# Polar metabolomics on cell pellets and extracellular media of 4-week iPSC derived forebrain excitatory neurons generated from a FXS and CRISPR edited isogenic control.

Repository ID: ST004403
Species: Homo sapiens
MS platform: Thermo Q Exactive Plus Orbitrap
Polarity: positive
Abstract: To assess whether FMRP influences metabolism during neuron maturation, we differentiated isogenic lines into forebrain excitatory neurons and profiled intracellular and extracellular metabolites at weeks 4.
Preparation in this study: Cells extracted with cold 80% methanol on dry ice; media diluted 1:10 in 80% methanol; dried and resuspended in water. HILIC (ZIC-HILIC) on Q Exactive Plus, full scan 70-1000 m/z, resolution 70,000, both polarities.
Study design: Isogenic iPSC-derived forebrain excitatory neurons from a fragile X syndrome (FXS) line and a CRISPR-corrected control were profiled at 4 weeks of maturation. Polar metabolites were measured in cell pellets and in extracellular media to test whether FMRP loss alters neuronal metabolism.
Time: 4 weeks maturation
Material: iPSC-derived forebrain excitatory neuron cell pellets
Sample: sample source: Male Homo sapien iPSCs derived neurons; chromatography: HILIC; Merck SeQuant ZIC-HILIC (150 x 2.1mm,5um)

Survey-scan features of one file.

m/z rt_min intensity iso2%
158.118 0.10 2.2e5 -
226.123 0.12 2.2e4 -
118.069 0.15 2.3e4 -
123.117 0.17 3.9e4 -
100.113 0.19 6.8e5 -
332.279 0.22 3.5e4 -
130.169 0.22 3.0e4 -
156.991 0.22 2.2e4 -
209.060 0.24 4.3e4 -
280.163 0.24 3.5e4 -
394.352 0.24 2.3e4 -
132.077 0.27 1.8e5 -
107.086 0.27 3.4e4 -
83.050 0.29 3.8e4 -
108.045 0.29 2.4e4 -
274.910 0.32 2.9e4 -
251.200 0.32 2.8e4 -
100.113 0.34 6.7e5 -
154.061 0.34 3.8e4 -
175.090 0.34 3.0e4 -
125.038 0.34 2.3e4 -
192.113 0.36 3.6e4 -
244.933 0.39 3.1e4 -
392.287 0.39 2.7e4 -
171.157 0.39 2.3e4 -
114.067 0.41 1.1e6 -
207.018 0.41 3.1e4 -
130.149 0.41 3.1e4 -
211.144 0.41 2.5e4 -
130.154 0.44 1.1e5 -
536.165 0.44 2.9e4 -
164.107 0.46 2.8e4 -
850.783 0.48 3.6e4 -
222.149 0.48 3.2e4 -
93.041 0.48 3.0e4 -
100.051 0.51 1.8e5 -
130.166 0.51 4.3e4 -
200.201 0.51 3.6e4 -
111.075 0.51 3.5e4 -
122.072 0.53 5.1e5 -
198.149 0.53 1.4e5 -
132.081 0.53 2.7e4 -
97.065 0.53 2.6e4 -
100.087 0.56 3.0e4 -
169.109 0.56 2.8e4 -
708.511 0.56 2.6e4 -
332.279 0.56 2.5e4 -
201.123 0.56 2.4e4 -
136.087 0.58 3.0e5 -
111.067 0.58 4.9e4 -
173.129 0.58 3.8e4 -
126.128 0.58 3.7e4 -
254.175 0.58 3.2e4 -
197.103 0.58 3.0e4 -
194.093 0.58 2.5e4 -
209.103 0.58 2.4e4 -
72.081 0.61 5.1e5 -
174.149 0.61 2.9e4 -
250.892 0.61 2.6e4 -
353.207 0.63 3.3e4 -
186.185 0.63 3.0e4 -
241.180 0.63 2.9e4 -
176.082 0.63 2.8e4 -
196.133 0.65 3.3e4 -
194.154 0.65 3.1e4 -
87.100 0.65 3.0e4 -
244.191 0.65 2.9e4 -
170.129 0.65 2.7e4 -
200.165 0.65 2.3e4 -
105.045 0.70 1.2e5 -
314.269 0.70 2.9e4 -
438.379 0.70 2.7e4 -
213.233 0.73 4.3e4 -
214.253 0.73 3.0e4 -
192.077 0.73 2.9e4 -
172.146 0.73 2.9e4 -
377.229 0.73 2.8e4 -
146.060 0.73 2.8e4 -
115.076 0.75 2.6e4 -
117.091 0.77 3.4e4 -
188.107 0.77 3.2e4 -
140.959 0.77 2.5e4 -
256.059 0.77 2.4e4 -
337.296 0.80 5.1e4 -
126.078 0.80 2.8e4 -
177.102 0.80 2.5e4 -
107.071 0.80 2.3e4 -
113.082 0.82 3.1e4 -
290.269 0.82 3.0e4 -
311.269 0.85 3.6e4 -
173.165 0.85 3.5e4 -
536.165 0.85 3.1e4 -
264.196 0.85 2.6e4 -
123.117 0.87 3.3e4 -
164.107 0.87 2.9e4 -
222.149 0.87 2.6e4 -
773.273 0.87 2.2e4 -
206.154 0.90 3.6e4 -
73.085 0.90 3.0e4 -
151.112 0.90 2.9e4 -
